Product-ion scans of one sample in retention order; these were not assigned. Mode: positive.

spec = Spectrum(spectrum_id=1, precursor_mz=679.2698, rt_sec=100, mz=[250.978, 264.924, 272.143, 291.104, 300.015, 323.046, 334.089, 337.105, 337.178, 338.066, 338.112, 339.109, 354.062, 365.136, 366.136, 367.067, 367.121, 387.437, 397.045, 404.942, 405.963, 407.980, 408.011, 417.754, 423.895, 437.024, 448.893, 460.926, 482.983, 495.444, 542.927, 543.428, 548.165, 558.016, 622.042, 638.406], int=[4, 3, 5, 2, 3, 2, 4, 41, 3, 3, 11, 3, 3, 100, 13, 3, 2, 3, 4, 5, 2, 3, 3, 4, 3, 3, 3, 3, 2, 4, 4, 3, 3, 4, 3, 2])

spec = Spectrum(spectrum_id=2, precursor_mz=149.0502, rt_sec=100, mz=[88.953, 93.071, 105.034, 106.019, 106.038, 117.010, 121.027, 130.043], int=[9, 6, 100, 7, 13, 6, 9, 16])

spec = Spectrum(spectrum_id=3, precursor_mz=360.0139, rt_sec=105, mz=[86.095, 105.034, 106.027, 120.987, 149.057, 157.016, 161.034, 163.076, 164.045, 164.079, 171.112, 179.067, 191.015, 203.022, 213.125, 293.044, 312.111, 339.009, 348.006], int=[6, 33, 9, 6, 11, 8, 9, 100, 8, 8, 6, 5, 7, 6, 8, 8, 7, 8, 8])

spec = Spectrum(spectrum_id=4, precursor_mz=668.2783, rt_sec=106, mz=[168.059, 182.972, 188.067, 207.918, 219.044, 238.998, 286.014, 288.988, 302.083, 308.992, 312.046, 314.808, 319.146, 337.105, 353.954, 393.958, 425.092, 429.090, 455.982, 459.365, 470.998, 492.899, 540.010, 543.810, 555.274, 557.179, 558.010, 574.169, 613.127, 622.032, 622.804, 623.037, 623.916, 624.029, 646.077, 666.704], int=[8, 7, 6, 7, 9, 5, 6, 8, 5, 6, 8, 7, 7, 32, 10, 8, 7, 6, 8, 6, 8, 7, 7, 7, 7, 6, 7, 6, 7, 100, 6, 24, 8, 9, 7, 6])

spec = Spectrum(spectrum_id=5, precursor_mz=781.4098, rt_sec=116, mz=[171.116, 187.082, 187.110, 198.123, 199.110, 201.130, 209.092, 229.126, 244.137, 247.936, 270.076, 270.147, 282.143, 287.949, 298.133, 355.192, 356.205, 357.196, 367.192, 420.944, 427.209, 428.926, 478.245, 482.773, 496.241, 524.276, 553.304, 554.299, 558.013, 579.672, 595.347, 596.322, 601.641, 658.272, 755.361, 781.409], int=[18, 18, 83, 10, 20, 9, 11, 14, 11, 11, 12, 9, 13, 10, 9, 38, 15, 11, 61, 9, 11, 10, 9, 11, 10, 10, 34, 10, 9, 9, 11, 10, 10, 9, 10, 100])

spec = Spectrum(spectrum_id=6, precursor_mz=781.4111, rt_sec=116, mz=[92.105, 137.908, 169.095, 170.100, 171.116, 172.120, 181.099, 186.895, 187.107, 199.111, 201.131, 209.089, 229.114, 234.120, 247.118, 258.145, 278.147, 282.182, 313.181, 340.741, 355.197, 367.192, 368.207, 376.995, 435.661, 442.369, 466.229, 511.566, 548.946, 553.301, 554.298, 595.321, 651.104, 670.621, 674.190, 781.408], int=[5, 5, 8, 5, 8, 5, 7, 6, 78, 12, 7, 9, 11, 4, 5, 9, 12, 4, 7, 5, 19, 7, 6, 5, 5, 5, 7, 5, 5, 21, 7, 5, 5, 5, 5, 100])

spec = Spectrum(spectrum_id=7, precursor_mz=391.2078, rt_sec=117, mz=[115.086, 141.102, 153.099, 171.112, 181.102, 187.105, 188.087, 189.111, 199.104, 200.115, 201.124, 219.132, 229.119, 230.124, 232.025, 252.134, 253.132, 254.153, 256.089, 257.089, 258.149, 278.152, 278.900, 284.019, 289.997, 309.674, 311.148, 315.927, 332.941, 339.741, 355.195, 367.198, 368.206, 369.211, 377.332, 382.140], int=[7, 15, 10, 21, 20, 100, 6, 8, 24, 14, 10, 10, 24, 7, 6, 7, 8, 7, 10, 8, 7, 12, 6, 8, 11, 10, 15, 11, 7, 8, 6, 28, 10, 8, 10, 8])

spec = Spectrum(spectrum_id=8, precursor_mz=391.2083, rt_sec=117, mz=[102.053, 105.033, 133.027, 141.108, 149.057, 171.114, 173.124, 181.098, 186.926, 187.106, 187.202, 199.106, 201.123, 205.108, 215.017, 229.114, 248.103, 249.145, 255.020, 270.934, 271.174, 277.145, 310.138, 314.825, 323.143, 331.215, 347.193, 351.059, 355.201, 356.204, 363.181, 367.191, 368.208, 373.154, 378.677, 389.232], int=[8, 10, 10, 7, 7, 33, 7, 8, 8, 100, 8, 32, 32, 8, 8, 15, 10, 8, 10, 9, 10, 8, 8, 9, 7, 7, 9, 7, 17, 7, 13, 8, 20, 10, 9, 8])

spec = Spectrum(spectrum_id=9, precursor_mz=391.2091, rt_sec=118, mz=[103.059, 130.050, 141.103, 169.095, 170.021, 171.114, 181.095, 187.110, 187.234, 188.021, 188.100, 190.903, 193.915, 199.110, 200.047, 201.007, 201.124, 215.025, 227.103, 229.087, 229.115, 247.941, 263.141, 277.124, 284.147, 291.057, 296.193, 296.869, 326.177, 328.993, 341.213, 349.174, 355.192, 367.205, 368.201, 379.188], int=[5, 12, 5, 8, 5, 24, 14, 100, 5, 5, 8, 6, 5, 10, 7, 5, 21, 6, 5, 6, 5, 8, 6, 8, 5, 5, 6, 5, 6, 6, 6, 5, 6, 17, 6, 6])

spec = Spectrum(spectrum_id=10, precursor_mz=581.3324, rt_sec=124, mz=[141.099, 155.075, 169.098, 174.939, 186.079, 195.113, 197.087, 197.133, 204.074, 213.123, 217.118, 228.051, 244.993, 257.134, 266.035, 267.144, 281.022, 308.169, 337.067, 337.100, 339.671, 365.133, 369.207, 377.225, 385.060, 395.309, 420.362, 442.812, 466.263, 495.905, 497.434, 501.570, 514.779, 551.558, 579.801, 581.324], int=[10, 8, 30, 8, 7, 8, 8, 8, 7, 32, 19, 8, 7, 7, 7, 9, 7, 10, 9, 12, 10, 7, 17, 7, 9, 7, 7, 8, 34, 7, 9, 8, 8, 10, 7, 100])

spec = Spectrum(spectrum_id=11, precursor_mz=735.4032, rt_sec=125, mz=[141.104, 143.835, 169.100, 195.111, 204.093, 266.148, 267.157, 274.104, 274.134, 300.046, 319.759, 337.106, 337.233, 339.191, 358.069, 365.236, 371.191, 372.195, 379.215, 406.152, 414.145, 416.085, 418.036, 418.947, 432.887, 468.060, 523.815, 547.067, 614.404, 629.444, 636.020, 663.421, 664.361, 666.684, 687.080, 735.398], int=[20, 9, 25, 14, 11, 25, 9, 9, 35, 10, 12, 10, 12, 9, 12, 10, 81, 16, 11, 10, 9, 9, 9, 9, 9, 12, 9, 13, 9, 10, 11, 9, 14, 10, 9, 100])

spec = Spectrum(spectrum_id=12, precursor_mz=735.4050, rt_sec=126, mz=[86.099, 120.988, 125.031, 138.054, 141.101, 157.091, 169.099, 195.113, 196.115, 197.126, 199.105, 248.183, 266.149, 267.150, 268.095, 274.138, 286.958, 288.911, 292.985, 294.179, 307.201, 328.937, 337.225, 365.217, 370.949, 371.160, 371.193, 372.202, 424.137, 462.273, 604.266, 629.959, 642.893, 664.357, 683.319, 735.406], int=[3, 2, 2, 3, 4, 3, 17, 6, 4, 5, 3, 3, 11, 4, 3, 21, 2, 3, 3, 6, 3, 3, 5, 6, 3, 8, 47, 4, 3, 3, 2, 3, 3, 6, 3, 100])

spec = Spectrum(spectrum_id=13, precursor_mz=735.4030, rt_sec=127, mz=[141.103, 167.118, 169.095, 169.136, 170.829, 171.118, 177.088, 195.115, 199.059, 199.107, 256.131, 266.150, 274.110, 274.138, 275.139, 294.178, 295.186, 337.218, 338.221, 365.234, 366.217, 371.191, 372.193, 373.198, 417.996, 423.033, 462.258, 552.898, 609.049, 620.456, 629.573, 662.255, 664.377, 693.832, 729.331, 735.405], int=[4, 3, 15, 2, 2, 4, 4, 3, 2, 5, 2, 13, 6, 15, 3, 6, 2, 2, 3, 5, 2, 40, 14, 3, 2, 2, 3, 2, 3, 2, 2, 2, 4, 2, 3, 100])

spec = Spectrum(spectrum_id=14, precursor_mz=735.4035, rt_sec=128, mz=[141.102, 167.114, 169.097, 171.074, 177.081, 194.894, 195.110, 199.111, 231.953, 264.953, 266.152, 267.159, 274.138, 283.024, 294.180, 327.161, 337.175, 337.223, 338.220, 365.217, 366.221, 371.190, 372.196, 373.202, 378.960, 390.716, 399.451, 401.345, 402.113, 422.275, 434.259, 458.953, 462.277, 630.002, 664.370, 735.404], int=[10, 4, 17, 2, 3, 3, 4, 7, 3, 3, 17, 3, 25, 2, 4, 3, 3, 12, 6, 10, 3, 81, 9, 3, 3, 3, 2, 3, 4, 4, 4, 3, 3, 3, 9, 100])

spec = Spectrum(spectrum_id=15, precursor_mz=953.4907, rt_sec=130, mz=[140.071, 169.090, 187.107, 201.122, 254.150, 256.128, 293.014, 314.223, 323.167, 341.806, 355.199, 356.198, 356.432, 367.192, 369.212, 423.448, 428.947, 442.262, 471.272, 474.856, 496.231, 536.215, 553.299, 585.300, 613.508, 631.474, 671.274, 685.659, 700.289, 748.702, 767.404, 772.939, 793.680, 824.968, 909.975, 953.494], int=[10, 9, 50, 11, 15, 12, 14, 11, 15, 10, 27, 9, 9, 9, 9, 9, 9, 11, 10, 9, 9, 10, 52, 9, 9, 9, 10, 10, 10, 10, 15, 10, 9, 9, 9, 100])

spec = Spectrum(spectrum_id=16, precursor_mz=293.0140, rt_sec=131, mz=[95.050, 97.065, 123.094, 140.145, 149.131, 172.948, 179.145, 197.010, 200.943, 201.149, 211.013, 215.015, 220.044, 245.104, 260.059, 288.898, 293.010], int=[8, 5, 6, 6, 5, 7, 8, 7, 5, 5, 6, 5, 4, 6, 7, 6, 100])

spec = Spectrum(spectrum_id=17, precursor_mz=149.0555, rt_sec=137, mz=[95.049, 105.033, 106.019, 106.038, 126.031, 130.007, 131.973, 132.004, 149.059], int=[4, 25, 2, 4, 1, 2, 2, 4, 100])

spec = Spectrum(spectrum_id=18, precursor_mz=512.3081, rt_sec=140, mz=[138.053, 169.131, 171.116, 197.130, 199.102, 213.083, 232.933, 236.133, 241.945, 269.154, 285.076, 298.172, 299.184, 301.173, 314.104, 317.003, 337.106, 338.105, 340.098, 341.116, 362.796, 380.230, 383.435, 386.957, 391.085, 395.970, 396.466, 397.212, 397.240, 398.247, 420.151, 421.903, 456.168, 506.549, 510.148, 512.310], int=[6, 8, 20, 6, 30, 9, 7, 7, 6, 6, 6, 54, 10, 6, 6, 8, 11, 7, 8, 7, 7, 8, 10, 6, 7, 8, 9, 19, 28, 13, 7, 9, 8, 9, 8, 100])

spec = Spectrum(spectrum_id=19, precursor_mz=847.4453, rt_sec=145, mz=[142.934, 186.078, 201.125, 243.134, 245.110, 246.049, 266.150, 314.205, 337.095, 353.176, 366.136, 374.083, 415.259, 431.225, 433.509, 444.958, 455.092, 455.995, 490.570, 495.116, 507.259, 520.133, 534.241, 585.323, 586.334, 603.343, 604.347, 610.536, 644.994, 682.701, 690.870, 690.983, 786.018, 836.897, 845.443, 847.434], int=[12, 11, 33, 10, 19, 9, 11, 16, 10, 11, 11, 9, 23, 15, 11, 11, 12, 10, 9, 10, 12, 9, 13, 22, 21, 28, 11, 18, 11, 11, 11, 9, 12, 11, 20, 100])

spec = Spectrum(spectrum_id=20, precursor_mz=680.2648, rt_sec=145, mz=[110.017, 126.044, 141.101, 183.000, 213.089, 218.025, 229.154, 236.065, 282.956, 296.074, 331.027, 337.102, 338.107, 341.862, 365.135, 366.143, 367.145, 369.254, 372.143, 417.084, 435.898, 446.228, 462.257, 468.907, 476.173, 489.046, 502.726, 540.506, 596.115, 603.029, 622.004, 622.038, 643.274, 670.340, 677.358, 678.386], int=[3, 2, 3, 2, 2, 4, 2, 3, 4, 2, 3, 58, 22, 3, 100, 24, 12, 3, 3, 4, 3, 3, 3, 3, 3, 3, 3, 3, 3, 3, 3, 4, 3, 3, 3, 3])

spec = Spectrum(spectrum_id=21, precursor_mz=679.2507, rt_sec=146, mz=[169.095, 203.103, 206.038, 251.130, 314.166, 335.900, 337.069, 337.102, 338.106, 339.113, 362.118, 362.167, 365.089, 365.135, 365.196, 366.141, 366.184, 367.144, 389.088, 395.012, 417.175, 420.929, 428.809, 475.159, 505.015, 516.977, 528.888, 530.882, 548.015, 559.951, 567.484, 570.520, 606.159, 622.072, 623.325, 656.789], int=[3, 3, 4, 3, 3, 2, 10, 48, 14, 2, 3, 3, 13, 100, 3, 25, 4, 8, 3, 3, 3, 3, 3, 3, 3, 3, 3, 3, 3, 3, 3, 3, 3, 4, 3, 3])

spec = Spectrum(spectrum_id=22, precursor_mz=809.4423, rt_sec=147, mz=[115.084, 127.058, 144.069, 169.099, 187.059, 199.081, 199.106, 201.117, 204.072, 215.142, 236.036, 252.138, 326.918, 329.968, 365.140, 366.109, 367.186, 380.797, 383.231, 384.244, 384.927, 414.017, 425.010, 457.198, 468.573, 488.228, 495.973, 582.334, 596.307, 625.418, 644.017, 724.717, 725.144, 746.629, 788.179, 809.444], int=[8, 8, 9, 15, 12, 8, 15, 8, 17, 52, 9, 9, 10, 10, 14, 9, 32, 8, 26, 10, 11, 13, 8, 10, 9, 8, 8, 12, 8, 8, 11, 8, 12, 11, 11, 100])

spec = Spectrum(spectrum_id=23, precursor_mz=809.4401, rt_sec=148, mz=[171.121, 181.097, 183.075, 185.051, 197.130, 199.110, 201.123, 204.063, 205.083, 215.138, 216.143, 224.143, 278.153, 296.178, 310.136, 313.134, 316.957, 363.427, 367.191, 368.202, 374.147, 383.225, 397.202, 487.589, 514.258, 577.287, 581.329, 582.327, 595.297, 596.281, 637.225, 646.953, 665.030, 666.562, 705.135, 809.438], int=[5, 9, 6, 5, 5, 14, 7, 6, 5, 63, 13, 6, 7, 6, 5, 5, 5, 5, 12, 6, 5, 24, 6, 5, 5, 8, 21, 6, 12, 6, 6, 6, 5, 5, 6, 100])

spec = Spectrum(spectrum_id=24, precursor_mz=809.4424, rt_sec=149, mz=[138.056, 171.111, 181.096, 183.946, 186.070, 199.109, 201.122, 204.081, 215.138, 216.141, 229.120, 256.127, 286.193, 312.198, 337.095, 349.184, 351.212, 367.191, 368.193, 383.234, 445.000, 457.487, 460.051, 471.917, 494.259, 559.359, 569.117, 572.277, 581.322, 595.310, 659.945, 666.156, 674.562, 733.963, 740.421, 809.445], int=[7, 14, 8, 7, 11, 7, 15, 12, 88, 7, 15, 8, 7, 7, 13, 17, 7, 15, 10, 7, 7, 8, 7, 7, 8, 7, 7, 8, 20, 27, 7, 8, 7, 9, 8, 100])

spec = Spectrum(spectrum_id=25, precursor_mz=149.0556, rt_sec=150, mz=[101.024, 105.032, 107.057, 122.060, 139.113, 149.059], int=[2, 13, 1, 1, 1, 100])

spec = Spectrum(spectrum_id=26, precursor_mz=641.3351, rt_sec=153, mz=[168.074, 187.106, 213.102, 213.121, 214.115, 229.128, 251.096, 263.974, 266.830, 297.133, 337.112, 338.110, 338.158, 339.127, 352.996, 358.055, 371.080, 408.676, 411.670, 414.050, 440.179, 440.735, 446.977, 462.916, 468.487, 486.454, 490.048, 525.369, 527.745, 527.958, 533.788, 566.263, 578.501, 587.299, 595.017, 601.988], int=[48, 66, 62, 71, 47, 55, 57, 38, 55, 43, 100, 40, 57, 67, 48, 45, 64, 48, 40, 55, 50, 45, 41, 55, 47, 43, 45, 43, 41, 45, 64, 43, 47, 45, 47, 40])

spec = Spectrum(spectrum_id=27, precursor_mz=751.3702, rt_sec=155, mz=[126.058, 138.054, 140.065, 168.063, 181.093, 186.073, 199.107, 204.087, 205.089, 206.069, 215.150, 216.099, 234.166, 349.861, 363.190, 366.141, 367.032, 367.142, 391.135, 437.408, 456.229, 468.511, 489.093, 537.160, 545.291, 546.295, 558.038, 564.140, 566.302, 589.860, 616.983, 622.029, 633.022, 698.214, 711.871, 740.770], int=[12, 56, 7, 39, 16, 20, 10, 61, 7, 9, 7, 9, 7, 8, 7, 100, 7, 21, 7, 8, 9, 9, 7, 8, 37, 7, 7, 7, 9, 7, 7, 8, 12, 10, 7, 8])

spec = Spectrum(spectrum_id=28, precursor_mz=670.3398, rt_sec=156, mz=[126.055, 138.054, 144.064, 155.116, 171.117, 174.093, 186.073, 199.107, 204.085, 205.095, 227.933, 259.943, 276.985, 294.181, 337.099, 338.115, 351.961, 407.182, 413.215, 416.151, 434.945, 469.870, 487.788, 517.213, 524.067, 537.062, 545.292, 546.292, 553.294, 559.389, 578.716, 584.233, 615.036, 621.925, 622.018, 623.016], int=[14, 20, 9, 8, 10, 5, 12, 8, 100, 11, 6, 7, 8, 8, 7, 8, 6, 6, 6, 6, 6, 7, 6, 6, 6, 6, 14, 12, 6, 6, 8, 6, 6, 6, 21, 7])

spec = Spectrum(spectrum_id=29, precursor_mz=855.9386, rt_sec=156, mz=[86.095, 155.085, 195.105, 213.118, 256.139, 274.113, 274.140, 291.081, 336.156, 365.215, 367.111, 369.117, 371.139, 371.193, 372.199, 404.043, 427.993, 443.933, 457.205, 494.262, 503.995, 514.218, 531.477, 551.030, 552.066, 568.420, 595.197, 693.944, 700.317, 732.093, 752.653, 779.972, 806.925, 812.617, 815.638, 854.295], int=[8, 7, 10, 7, 8, 11, 9, 8, 8, 16, 9, 8, 10, 100, 12, 10, 10, 8, 9, 8, 8, 9, 8, 11, 11, 9, 9, 8, 8, 8, 8, 8, 9, 8, 10, 8])

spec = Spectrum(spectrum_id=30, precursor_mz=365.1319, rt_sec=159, mz=[105.030, 109.072, 150.130, 166.092, 194.900, 215.972, 228.061, 229.034, 243.105, 249.055, 253.008, 253.135, 260.962, 264.117, 272.019, 272.158, 277.045, 278.094, 312.059, 312.137, 341.978, 345.352, 347.071, 363.129, 363.181, 363.281, 365.135], int=[2, 2, 2, 3, 2, 2, 3, 2, 2, 2, 2, 2, 2, 3, 2, 2, 2, 4, 3, 2, 2, 2, 2, 2, 2, 2, 100])

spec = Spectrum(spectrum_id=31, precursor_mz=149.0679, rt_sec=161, mz=[77.040, 91.052, 95.033, 105.034, 121.040, 128.021, 130.056, 130.086, 132.005, 142.993, 147.086], int=[7, 14, 6, 100, 6, 7, 11, 9, 9, 8, 13])

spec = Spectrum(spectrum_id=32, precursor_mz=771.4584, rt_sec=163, mz=[125.014, 139.080, 170.917, 181.092, 186.079, 204.070, 262.015, 284.129, 294.187, 312.187, 337.108, 338.102, 386.966, 391.158, 409.202, 426.235, 427.232, 453.798, 468.545, 493.001, 517.161, 536.946, 541.441, 545.291, 551.257, 559.636, 566.598, 568.610, 574.806, 621.246, 645.925, 669.591, 679.844, 690.633, 729.490, 771.459], int=[7, 11, 10, 7, 8, 7, 11, 7, 13, 8, 7, 7, 8, 7, 7, 8, 16, 9, 7, 8, 8, 8, 11, 54, 10, 7, 10, 9, 8, 7, 12, 9, 8, 8, 11, 100])

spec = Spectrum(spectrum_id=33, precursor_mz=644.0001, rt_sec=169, mz=[84.047, 127.039, 127.101, 149.058, 150.064, 172.103, 201.121, 204.089, 244.043, 256.918, 278.870, 306.014, 329.172, 335.103, 337.110, 353.313, 355.755, 384.169, 400.148, 425.283, 443.306, 462.009, 482.222, 513.017, 525.165, 543.034, 553.019, 560.053, 594.966, 602.020, 608.243, 614.889, 640.732, 641.005, 642.213, 644.005], int=[12, 8, 10, 20, 9, 8, 9, 8, 8, 8, 10, 10, 12, 10, 20, 10, 11, 8, 9, 9, 8, 10, 10, 11, 8, 8, 8, 8, 8, 8, 8, 11, 8, 8, 8, 100])

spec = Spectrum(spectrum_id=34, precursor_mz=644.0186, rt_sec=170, mz=[128.062, 149.059, 159.075, 235.087, 238.118, 243.968, 261.957, 276.085, 285.088, 290.022, 295.154, 302.116, 328.822, 333.126, 337.104, 369.806, 384.123, 391.088, 394.857, 397.152, 412.090, 425.305, 427.089, 474.193, 485.823, 513.941, 527.468, 564.041, 568.616, 574.223, 577.245, 603.025, 609.320, 611.280, 640.984, 644.013], int=[8, 21, 8, 12, 8, 11, 8, 10, 10, 12, 10, 11, 8, 10, 11, 10, 9, 9, 8, 10, 10, 8, 12, 9, 8, 9, 9, 10, 9, 16, 18, 11, 9, 8, 8, 100])

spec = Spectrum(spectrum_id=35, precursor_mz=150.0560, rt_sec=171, mz=[105.034, 132.002], int=[100, 13])

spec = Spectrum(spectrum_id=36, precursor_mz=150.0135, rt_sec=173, mz=[80.995, 95.050, 99.005, 105.034, 126.022, 126.971, 131.999, 134.072], int=[16, 10, 10, 100, 16, 10, 10, 10])

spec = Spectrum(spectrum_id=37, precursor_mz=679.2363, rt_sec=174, mz=[149.056, 169.141, 215.143, 221.971, 261.983, 283.030, 286.982, 300.861, 322.990, 327.297, 330.962, 337.103, 338.108, 365.033, 365.136, 366.132, 367.145, 398.081, 409.056, 417.115, 465.028, 470.842, 476.031, 479.267, 495.803, 505.019, 517.245, 529.264, 545.240, 558.045, 579.131, 592.916, 603.048, 656.974, 658.975, 668.236], int=[2, 2, 2, 2, 3, 3, 3, 3, 2, 2, 2, 50, 9, 2, 100, 11, 3, 2, 2, 2, 2, 2, 3, 2, 2, 2, 2, 2, 2, 3, 2, 2, 2, 2, 2, 2])

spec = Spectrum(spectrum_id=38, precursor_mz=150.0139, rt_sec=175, mz=[105.034, 106.027, 108.901, 122.015, 123.985, 136.033, 150.017], int=[100, 8, 10, 8, 16, 12, 45])

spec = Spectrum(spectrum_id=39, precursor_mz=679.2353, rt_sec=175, mz=[149.054, 239.098, 240.189, 247.923, 267.042, 294.139, 331.877, 336.903, 337.057, 337.104, 338.098, 362.121, 362.310, 365.071, 365.135, 366.140, 367.139, 389.076, 425.224, 429.678, 454.209, 455.112, 455.689, 459.263, 479.337, 481.190, 488.862, 522.780, 538.301, 544.447, 581.954, 595.327, 614.199, 618.974, 622.034, 656.818], int=[2, 3, 2, 2, 2, 3, 3, 2, 2, 47, 5, 2, 2, 3, 100, 17, 3, 2, 2, 2, 2, 3, 2, 3, 4, 2, 2, 2, 2, 3, 2, 5, 2, 2, 2, 2])

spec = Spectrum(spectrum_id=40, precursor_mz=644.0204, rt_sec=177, mz=[116.975, 149.059, 159.096, 179.008, 182.940, 186.074, 204.117, 212.980, 259.092, 272.929, 286.177, 290.950, 315.178, 331.182, 340.101, 373.964, 405.832, 405.975, 417.067, 428.242, 429.835, 440.849, 441.294, 456.891, 460.028, 469.990, 475.115, 502.900, 507.852, 511.973, 512.108, 560.685, 588.166, 608.262, 640.988, 641.261], int=[33, 100, 31, 34, 31, 38, 33, 49, 29, 29, 30, 31, 29, 34, 42, 31, 42, 33, 33, 40, 30, 58, 33, 33, 36, 31, 31, 33, 34, 30, 44, 30, 31, 40, 37, 34])

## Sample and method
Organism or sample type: Homo sapiens
Acquired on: impact
Study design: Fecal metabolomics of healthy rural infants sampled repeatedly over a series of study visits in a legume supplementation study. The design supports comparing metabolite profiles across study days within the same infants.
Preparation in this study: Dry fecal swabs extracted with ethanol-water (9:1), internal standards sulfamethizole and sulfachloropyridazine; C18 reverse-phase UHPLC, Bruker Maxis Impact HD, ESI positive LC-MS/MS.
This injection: method: C18 reverse phase, ESI positive, Maxis Impact HD; time: day 0; clinical group: healthy; extract: ethanol-water (9:1); material: feces
Project: Malawi Legume Study
Keywords: Stool, metabolomics
